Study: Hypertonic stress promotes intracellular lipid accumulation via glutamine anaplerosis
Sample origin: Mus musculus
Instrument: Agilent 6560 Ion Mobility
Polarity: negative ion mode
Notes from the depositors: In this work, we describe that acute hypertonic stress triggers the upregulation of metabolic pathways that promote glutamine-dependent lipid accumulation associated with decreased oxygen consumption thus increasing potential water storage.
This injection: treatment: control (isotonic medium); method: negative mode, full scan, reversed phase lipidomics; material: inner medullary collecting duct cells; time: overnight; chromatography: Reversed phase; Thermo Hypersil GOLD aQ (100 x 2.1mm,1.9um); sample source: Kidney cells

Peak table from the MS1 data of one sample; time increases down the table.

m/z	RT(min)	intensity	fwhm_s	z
269.0006	0.56	9.4e3	53	-
483.0146	0.56	7.8e3	49	-
381.3373	0.62	1.1e4	12	-
994.9366	0.91	8.6e3	23	-
289.0079	0.91	8.2e3	21	-
273.0140	0.99	8.7e3	9	-
455.0143	1.01	7.8e3	61	-
487.0181	1.07	8.0e3	25	-
200.0560	1.10	1.8e4	7	-
110.0247	1.10	1.8e4	8	-
350.0716	1.10	1.0e4	4	-
334.0765	1.10	1.0e4	6	-
248.0543	1.10	9.3e3	5	-
319.0657	1.10	8.6e3	5	-
111.0202	1.10	7.8e3	8	-
152.0358	1.10	7.7e3	6	-
133.0152	1.12	1.3e4	9	-
151.0498	1.12	1.2e4	8	-
181.9914	1.12	8.4e3	8	-
125.0355	1.14	1.8e4	6	-
164.0387	1.14	1.6e4	6	-
130.0871	1.14	1.5e4	7	-
491.1592	1.14	1.2e4	6	-
232.0587	1.14	1.2e4	6	-
271.0700	1.14	9.2e3	6	-
118.0509	1.14	8.8e3	5	-
383.0911	1.15	1.7e4	4	-
382.0936	1.15	1.2e4	4	-
214.0483	1.15	1.2e4	8	-
355.0945	1.15	8.5e3	5	-
147.0450	1.17	2.0e4	7	-
172.1216	1.17	1.2e4	8	-
165.0209	1.20	1.3e4	11	-
187.0977	1.22	1.4e4	9	-
228.1605	1.24	9.1e3	6	-
177.0554	1.29	9.1e3	18	-
369.2278	1.30	1.4e4	11	1
319.0045	1.30	8.0e3	7	-
383.0124	1.32	8.4e3	36	-
323.0107	1.37	1.1e4	34	-
